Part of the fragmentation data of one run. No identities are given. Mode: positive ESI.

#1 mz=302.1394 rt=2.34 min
86.066	11
115.025	9
116.043	16
120.055	8
129.077	15
132.056	9
141.081	10
142.045	8
144.059	16
159.071	100
160.054	8
160.071	9
170.040	26
171.056	16
172.057	8
188.052	8
256.078	9
285.112	82
286.113	16
300.108	10
300.149	13
302.135	51

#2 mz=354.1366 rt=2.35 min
118.038	8
120.058	9
130.041	32
134.034	9
136.051	7
144.057	7
150.034	48
152.049	26
163.065	15
181.080	10
187.091	9
225.070	22
249.087	13
268.098	7
275.101	12
281.113	34
282.118	14
292.131	8
293.107	13
310.143	30
352.157	8
354.135	100

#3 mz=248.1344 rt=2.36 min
86.066	4
87.051	5
113.034	5
116.010	6
118.061	100
123.058	3
124.065	4
130.040	3
132.072	3
144.042	5
160.074	4
184.087	4
195.137	3
201.125	3
202.090	20
212.107	6
225.063	3
225.087	4
229.144	3
230.123	7
232.089	5
248.135	61

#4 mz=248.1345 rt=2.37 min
84.050	4
85.037	4
85.053	3
86.066	4
101.033	6
102.028	6
103.049	6
118.060	100
133.006	3
138.979	6
142.062	11
144.040	6
144.993	4
165.000	5
166.063	4
186.093	3
195.034	5
202.090	18
230.122	9
231.134	4
241.750	3
248.135	68

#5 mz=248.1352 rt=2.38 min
102.026	14
112.969	9
115.030	8
118.061	100
142.064	20
143.063	14
148.077	8
149.037	13
152.998	8
159.989	9
177.049	9
184.080	18
187.020	9
188.062	23
202.092	18
204.972	9
221.115	9
230.122	25
231.123	10
232.096	22
237.065	8
248.137	97

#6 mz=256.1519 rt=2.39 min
86.067	6
126.042	2
140.121	2
149.034	3
168.117	9
176.050	6
182.066	2
186.127	6
194.060	3
195.019	3
196.125	2
202.031	2
210.011	3
210.142	13
212.053	5
214.034	3
233.044	3
238.055	4
238.141	76
239.142	10
240.111	4
256.152	100

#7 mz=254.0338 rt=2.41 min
135.072	5
136.015	7
147.021	6
148.089	6
148.982	13
152.043	16
152.087	5
153.120	13
157.042	6
163.020	6
175.999	6
177.005	33
190.014	23
196.122	10
210.147	7
231.101	7
236.024	55
236.074	36
237.027	14
237.072	6
238.142	14
254.035	100

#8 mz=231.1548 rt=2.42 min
84.051	3
86.066	100
87.070	7
95.019	3
107.063	5
112.954	3
113.939	4
127.006	4
136.050	4
146.059	4
149.092	3
153.057	4
172.058	6
175.905	3
178.048	4
185.148	9
186.106	3
188.004	5
191.101	4
195.029	5
214.164	4
231.155	39

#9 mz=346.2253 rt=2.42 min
86.066	15
110.046	6
114.039	6
116.045	4
120.056	5
121.050	4
129.077	5
136.052	7
143.094	5
165.040	4
169.117	5
187.125	100
188.129	9
215.124	54
216.124	11
226.096	4
267.052	4
291.139	4
299.116	4
327.073	10
344.139	8
346.226	7

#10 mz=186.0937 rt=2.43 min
83.017	2
83.054	4
87.071	2
98.946	2
99.071	2
122.073	3
126.066	65
127.069	4
140.083	12
142.929	2
145.907	5
146.011	2
152.996	2
153.041	2
154.967	2
162.042	2
163.922	2
168.079	5
169.056	2
169.069	2
170.136	3
186.094	100

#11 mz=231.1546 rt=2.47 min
86.067	37
87.070	3
132.078	28
133.081	2
135.093	15
136.102	2
149.112	2
155.065	1
159.056	1
168.030	1
172.094	1
177.106	3
185.147	11
195.119	7
196.124	1
208.058	1
212.118	3
213.029	1
213.139	3
214.165	2
220.220	1
231.155	100

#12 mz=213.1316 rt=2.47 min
79.022	3
84.929	5
93.041	3
125.036	5
133.077	10
135.093	100
136.098	9
139.051	2
149.110	9
151.089	2
159.096	4
177.107	18
195.119	49
196.097	2
196.122	6
213.131	21

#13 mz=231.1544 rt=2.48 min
86.066	43
87.068	2
112.050	2
118.061	3
132.078	28
133.079	7
135.094	41
136.096	2
147.090	2
160.113	2
162.035	2
177.109	11
178.111	3
185.116	1
185.145	12
194.105	3
195.119	14
203.160	1
212.119	6
213.130	2
214.161	2
231.156	100

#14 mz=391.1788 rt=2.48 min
86.066	2
136.052	2
173.050	3
174.054	1
229.138	5
233.114	1
245.115	5
246.085	1
246.112	2
247.130	1
255.100	2
261.111	2
273.110	23
274.114	3
275.118	1
291.121	5
292.122	1
373.162	1
389.129	1
389.163	2
389.191	1
391.179	100

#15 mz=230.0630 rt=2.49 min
86.067	19
95.019	2
95.057	2
107.055	4
109.036	2
125.958	2
126.066	3
132.078	5
133.077	13
135.093	15
147.093	3
151.088	16
155.047	6
166.054	2
190.039	2
193.104	13
195.119	10
206.007	2
207.103	2
211.116	34
214.168	3
230.063	100

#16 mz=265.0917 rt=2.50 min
84.053	3
86.067	7
110.047	2
148.053	2
175.076	3
180.082	2
188.060	3
189.043	3
190.068	3
192.112	3
206.102	3
214.031	2
219.101	5
220.042	3
221.064	3
234.970	2
238.102	3
247.080	3
247.126	4
263.090	3
263.157	3
265.093	100

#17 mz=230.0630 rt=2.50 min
86.068	4
91.025	6
95.993	5
133.079	13
135.093	15
137.039	5
144.059	4
147.093	11
150.960	5
151.092	21
152.095	5
155.050	8
157.112	8
160.112	14
184.104	4
193.103	15
195.115	8
201.049	5
211.114	18
212.112	5
213.132	5
230.064	100

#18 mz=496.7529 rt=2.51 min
86.067	100
87.013	11
89.030	12
120.053	12
152.045	7
166.063	9
169.114	8
177.092	7
187.084	13
199.162	64
211.128	13
227.160	33
229.143	8
254.140	8
286.164	7
342.195	21
476.246	8
494.182	13
494.283	16
495.165	13
495.243	20
496.750	50

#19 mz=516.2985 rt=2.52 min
86.067	11
87.013	6
99.016	6
133.060	17
155.051	12
167.050	7
169.032	7
215.120	7
228.119	9
285.134	8
300.139	6
349.175	6
359.128	6
497.170	9
499.270	100
500.276	11
501.286	7
513.189	7
514.187	14
514.225	15
514.278	10
516.302	30

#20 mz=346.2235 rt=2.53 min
86.066	39
110.043	10
129.077	12
132.076	13
153.039	8
161.040	13
180.083	7
187.125	100
188.129	17
215.123	86
216.124	11
233.134	20
240.060	12
245.169	10
267.051	8
268.051	7
275.077	8
309.139	8
327.120	8
344.109	7
344.155	15
346.224	36

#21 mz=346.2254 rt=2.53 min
86.066	44
101.044	8
116.043	9
117.046	8
132.080	10
137.000	17
165.049	6
170.041	9
175.019	6
180.084	9
187.125	100
188.127	20
215.122	80
216.126	10
217.036	12
233.136	10
239.054	10
249.046	7
263.057	7
267.054	37
309.063	22
344.152	11

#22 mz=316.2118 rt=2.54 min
86.066	100
103.030	5
116.045	7
120.053	9
129.081	5
132.075	11
133.081	7
144.059	5
146.070	6
157.113	64
158.120	7
184.087	5
185.112	62
200.087	5
203.119	12
205.033	5
217.078	6
245.171	19
259.057	5
269.082	6
298.098	6
316.212	8

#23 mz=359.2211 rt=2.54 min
86.067	14
87.069	8
116.045	19
120.056	8
132.077	14
136.051	9
155.096	18
177.043	8
183.093	20
184.098	10
200.122	100
201.107	18
215.123	8
228.118	100
229.104	14
232.103	12
245.113	10
245.170	14
341.212	13
342.134	20
342.194	13
359.220	29

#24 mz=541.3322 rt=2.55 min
86.066	11
101.042	32
136.049	13
157.111	16
167.047	9
181.077	13
200.123	16
202.140	9
209.073	13
229.138	100
230.142	31
313.173	68
314.177	16
339.198	13
357.210	10
410.219	9
523.187	13
523.243	8
538.192	8
538.279	14
539.203	24
541.331	46

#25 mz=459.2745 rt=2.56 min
86.066	27
89.030	62
129.078	24
133.062	100
136.055	21
155.054	14
177.093	18
188.057	18
197.108	14
201.083	14
201.109	18
212.053	19
217.065	22
221.121	22
229.138	19
231.156	23
249.057	14
283.077	16
340.101	15
457.188	20
457.240	26
459.278	55

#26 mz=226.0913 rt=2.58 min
120.054	3
136.054	2
155.058	3
163.088	3
165.963	2
166.010	2
166.066	100
167.068	8
184.078	11
185.081	3
185.988	3
194.015	2
208.080	4
224.023	2
226.092	39

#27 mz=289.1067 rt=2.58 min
84.011	5
84.050	10
122.056	6
146.037	5
163.017	6
169.063	6
173.053	5
189.125	6
197.118	6
202.069	6
213.085	9
226.120	5
228.105	5
229.083	47
230.088	28
231.088	7
241.078	6
243.090	7
245.113	6
271.099	5
272.158	5
289.107	100

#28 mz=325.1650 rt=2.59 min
83.055	5
86.065	4
120.056	3
124.997	2
126.068	7
136.051	25
137.053	3
138.066	2
164.050	66
165.050	4
175.064	2
182.062	100
183.066	11
224.112	2
287.072	2
289.139	3
306.081	3
323.187	11
325.167	5

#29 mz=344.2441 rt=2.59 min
86.067	99
132.078	14
166.066	15
173.071	9
180.081	13
183.129	16
185.051	18
185.146	100
199.164	12
211.127	31
213.143	74
214.146	13
215.116	12
227.156	23
229.138	37
230.143	21
242.160	10
245.169	17
261.105	9
342.190	11
342.229	50
344.242	18

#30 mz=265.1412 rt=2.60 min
103.991	4
104.028	6
110.044	6
111.030	6
120.055	20
128.029	4
137.022	5
149.043	11
159.070	5
165.081	27
166.065	100
167.065	11
205.057	6
207.100	16
218.102	4
219.050	4
219.132	11
225.111	4
247.079	4
249.110	9
257.130	6
265.142	99

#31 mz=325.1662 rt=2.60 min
120.056	3
124.051	5
126.067	6
132.073	3
136.052	40
139.017	3
148.012	3
162.069	3
162.084	3
164.049	100
165.054	12
182.062	98
183.065	13
235.109	3
247.074	3
281.123	4
297.092	3
306.166	3
307.151	4
323.132	7
323.189	33
325.169	11

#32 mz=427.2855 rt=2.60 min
84.051	4
86.067	9
88.008	3
102.025	3
116.043	4
120.057	3
152.049	3
183.135	3
185.144	15
205.081	3
213.144	6
215.122	100
216.127	13
217.121	3
221.071	2
227.051	2
229.137	6
255.102	3
293.170	2
406.170	2
425.202	4
427.289	10

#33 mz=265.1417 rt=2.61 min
110.046	5
116.042	8
120.056	48
145.041	6
151.023	6
165.081	40
166.065	100
167.068	11
204.008	7
205.039	8
207.096	66
211.052	5
219.139	9
225.108	22
226.033	5
248.120	5
249.111	13
256.976	6
258.115	8
258.140	5
259.152	6
265.141	94

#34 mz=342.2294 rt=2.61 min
86.067	49
87.072	4
98.032	5
126.066	4
130.040	4
134.071	9
136.052	6
149.083	4
183.133	18
185.145	60
211.125	18
212.132	4
213.143	30
214.147	5
229.140	100
230.139	16
245.167	7
248.089	4
256.088	4
340.109	5
340.194	7
342.230	67

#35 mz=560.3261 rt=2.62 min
86.066	4
87.014	13
89.030	14
99.017	8
111.016	6
125.034	6
131.046	3
133.062	19
155.052	5
177.092	13
182.065	6
197.110	3
257.074	4
287.142	5
305.146	5
349.170	4
543.300	100
544.305	30
545.307	10
558.233	4
558.267	4
560.325	51

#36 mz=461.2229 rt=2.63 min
86.067	3
120.056	4
136.054	5
137.033	9
215.123	7
219.051	4
221.046	4
253.068	5
254.072	5
285.101	14
290.122	4
327.115	8
398.105	3
398.193	20
415.219	21
416.219	8
443.221	6
444.198	5
458.203	4
459.158	4
459.196	3
461.225	100

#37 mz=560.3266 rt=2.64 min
89.030	23
129.029	9
131.046	12
133.060	10
136.054	12
155.050	14
177.091	11
187.090	7
199.080	9
215.120	8
243.108	6
257.081	7
272.102	6
499.277	7
541.310	5
543.298	100
544.303	43
545.306	14
557.330	5
558.227	11
558.278	8
560.327	51

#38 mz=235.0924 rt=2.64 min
95.020	2
111.063	2
118.038	3
120.054	3
131.039	2
132.051	2
147.074	4
148.078	2
161.086	5
173.050	10
174.054	4
176.038	2
181.940	2
189.082	11
191.063	34
192.933	2
203.075	2
217.081	25
217.113	3
218.084	5
231.063	2
235.093	100

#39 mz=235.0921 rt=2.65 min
84.053	4
118.041	4
133.004	2
133.045	2
147.070	10
161.051	5
164.967	2
165.010	2
185.022	2
188.092	3
189.083	4
191.063	15
192.069	3
197.913	2
198.056	3
210.997	2
212.133	2
214.020	3
215.059	2
217.082	23
218.088	2
235.093	100

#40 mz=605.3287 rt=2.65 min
120.054	10
129.079	7
147.055	18
187.126	14
188.129	5
205.081	3
215.121	10
229.139	4
244.114	100
245.118	15
247.120	3
257.079	4
262.068	4
270.057	3
362.191	3
391.188	15
392.192	7
459.263	3
603.167	4
603.217	6
603.325	6
605.330	40

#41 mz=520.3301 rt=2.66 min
84.050	7
89.029	36
120.053	5
133.062	35
136.051	6
147.093	5
156.056	6
159.066	7
162.067	5
177.090	13
178.096	6
201.103	6
221.120	6
245.117	5
309.173	6
391.203	6
423.192	5
503.304	100
504.304	32
505.311	5
518.259	9
520.327	78

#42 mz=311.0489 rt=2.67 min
84.051	6
120.055	100
129.078	10
130.993	10
132.974	26
133.980	7
150.985	17
161.979	8
162.984	7
166.067	7
174.987	24
175.065	7
193.000	31
211.011	31
212.011	7
229.024	45
230.025	8
283.093	7
285.054	6
298.054	7
309.160	7
311.051	20

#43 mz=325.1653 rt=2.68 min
83.055	17
84.051	3
86.065	4
126.067	100
127.070	7
132.078	2
136.051	14
164.050	6
165.037	6
180.088	3
182.060	12
183.046	4
200.073	6
261.137	4
262.134	2
263.146	7
305.122	4
306.122	3
307.138	4
308.139	3
323.137	23
325.166	12

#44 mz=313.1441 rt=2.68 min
114.041	3
120.055	100
121.060	10
123.019	5
126.067	3
154.042	3
162.069	3
165.020	3
166.065	14
175.054	3
188.054	3
192.994	4
194.104	3
211.011	5
229.021	5
253.065	4
268.050	3
297.137	3
311.051	5
311.135	5
311.188	8
313.147	19

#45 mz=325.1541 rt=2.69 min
83.056	10
84.050	3
86.065	7
120.056	3
126.067	100
127.069	6
130.043	3
136.052	11
147.090	3
150.033	3
164.050	9
165.038	4
182.062	15
200.076	11
263.149	85
264.152	16
307.144	38
308.140	8
309.138	5
323.105	5
323.138	17
325.153	99

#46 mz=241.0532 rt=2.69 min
78.002	4
117.036	4
136.054	4
147.037	3
159.044	14
161.090	5
168.085	4
176.110	3
176.996	4
177.074	4
180.087	9
181.030	26
184.087	5
187.015	5
192.085	4
194.143	7
196.135	3
197.175	3
220.099	4
230.071	4
234.065	3
241.053	100

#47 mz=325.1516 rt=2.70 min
86.068	4
120.056	6
126.067	25
136.052	4
182.063	5
233.151	2
263.149	100
264.151	16
307.142	37
308.144	6
309.141	2
323.138	3
323.191	4
325.154	96

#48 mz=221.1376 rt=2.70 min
84.928	15
97.036	9
105.043	10
107.059	14
114.939	9
115.048	32
117.042	9
119.059	45
121.077	10
129.047	8
130.994	9
131.058	14
132.973	13
149.056	9
159.094	100
160.100	31
161.113	50
175.129	15
185.114	9
203.124	64
211.008	12
221.137	29

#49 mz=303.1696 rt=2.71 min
97.036	4
107.057	3
115.049	54
116.052	4
119.060	21
120.062	3
121.075	4
144.071	3
159.095	44
160.100	3
161.112	7
163.090	9
175.128	7
180.081	4
189.110	3
203.126	100
204.130	16
221.138	34
222.141	7
231.122	6
239.147	3
249.136	8

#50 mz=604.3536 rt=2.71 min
87.015	8
89.030	18
99.015	5
111.015	6
131.045	4
133.063	19
134.065	4
137.037	4
155.050	4
159.095	3
173.070	4
177.093	8
221.134	6
243.111	4
261.117	4
349.177	3
393.209	4
587.327	100
588.329	23
589.325	4
602.236	5
604.352	83

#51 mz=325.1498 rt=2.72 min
120.057	8
138.982	5
156.056	4
180.082	7
196.063	4
200.084	5
201.064	4
229.138	4
237.112	4
262.140	4
263.148	92
264.155	19
265.101	4
285.139	6
307.094	6
307.141	31
308.149	10
309.134	6
323.113	5
323.151	6
323.189	15
325.152	100

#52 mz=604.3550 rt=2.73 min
83.020	10
87.015	13
89.030	38
99.016	8
111.017	9
112.022	6
120.055	12
133.062	27
136.051	6
155.048	22
177.088	7
187.088	7
213.104	7
287.136	7
343.117	7
587.327	100
588.334	26
589.339	8
601.392	7
602.180	6
602.244	8
604.356	68

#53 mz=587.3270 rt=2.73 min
89.030	35
99.016	12
120.056	10
133.064	24
155.047	15
177.033	11
177.094	11
187.089	10
202.071	11
203.097	11
225.060	13
357.134	11
362.149	12
440.194	11
526.250	11
584.201	12
584.243	14
585.197	17
585.230	14
585.297	22
585.337	13
587.326	100

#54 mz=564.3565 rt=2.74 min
89.029	58
90.032	4
129.078	4
131.045	3
133.062	46
136.051	3
177.090	11
221.123	8
222.127	4
265.152	6
281.078	5
309.185	5
364.104	4
395.151	3
459.276	3
547.332	100
548.332	34
549.331	6
561.185	5
561.302	3
562.240	6
564.358	100

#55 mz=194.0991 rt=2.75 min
89.032	3
94.036	5
97.038	4
97.072	3
98.076	5
110.034	3
124.086	9
125.090	2
129.929	2
135.020	6
135.044	2
138.068	3
138.104	16
139.101	3
149.070	3
152.075	2
157.998	3
164.068	3
165.099	4
166.101	19
170.954	2
194.099	100

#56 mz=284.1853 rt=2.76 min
82.034	10
114.103	9
115.045	2
135.078	2
144.057	4
150.068	2
185.108	3
206.099	2
211.054	2
224.083	4
232.163	2
240.098	2
247.085	4
253.140	3
263.184	2
265.080	2
266.171	10
268.085	4
268.110	2
269.215	4
280.108	2
284.185	100

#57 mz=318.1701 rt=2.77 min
86.064	11
115.026	7
120.057	8
129.079	11
130.043	25
132.057	41
136.055	7
142.046	7
144.056	15
152.045	6
159.070	100
160.074	12
170.039	20
180.082	8
189.054	6
195.097	9
238.104	8
301.144	68
302.090	6
302.141	9
316.111	7
318.169	31

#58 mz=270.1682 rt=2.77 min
84.050	4
122.076	3
129.076	3
140.121	3
151.019	3
154.138	6
155.142	4
167.095	3
168.120	4
174.072	4
179.129	3
182.136	13
200.147	16
223.165	3
224.160	10
225.085	3
235.157	3
237.135	2
252.156	100
253.161	15
254.160	5
270.168	76

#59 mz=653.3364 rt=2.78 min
89.029	1
464.171	1
650.242	1
650.306	1
650.393	1
651.312	1
651.389	1
653.336	100

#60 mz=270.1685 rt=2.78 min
115.064	2
119.060	3
120.065	2
131.060	4
132.058	3
154.138	7
169.015	2
177.110	3
182.135	30
183.135	3
191.087	3
197.105	2
200.145	13
216.040	2
217.139	4
223.154	5
224.157	24
235.156	11
252.155	100
253.160	16
270.170	82

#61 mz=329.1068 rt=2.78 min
84.049	5
86.065	6
87.015	5
118.059	5
120.054	4
126.031	7
126.067	7
151.041	5
180.080	8
184.024	72
185.030	8
223.049	5
249.115	5
255.101	4
255.137	5
265.086	6
283.099	7
295.118	5
310.154	5
311.096	6
327.134	8
329.106	100

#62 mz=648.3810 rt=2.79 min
87.014	10
89.030	29
99.015	8
111.020	4
131.047	4
133.061	24
134.066	5
136.051	3
155.048	13
173.060	4
177.092	5
243.110	3
331.169	4
375.187	4
437.234	3
481.256	4
631.357	57
632.363	24
633.362	3
645.238	3
645.298	3
648.381	100

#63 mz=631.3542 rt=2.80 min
87.015	12
89.030	35
90.035	6
99.015	6
111.017	10
125.035	11
133.062	25
155.046	13
159.070	7
177.093	13
199.081	15
221.121	6
253.091	6
287.135	6
305.150	8
628.234	8
628.332	6
629.223	6
629.246	6
629.289	7
629.339	11
631.354	100

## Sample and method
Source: Homo sapiens
MS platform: maXis
Study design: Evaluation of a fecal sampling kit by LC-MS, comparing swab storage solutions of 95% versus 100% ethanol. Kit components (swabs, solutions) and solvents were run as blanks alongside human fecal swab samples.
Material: feces on swab
Treatment: storage in 95% ethanol
Data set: 20200205 FecalKit LCMS Evaluation
MassIVE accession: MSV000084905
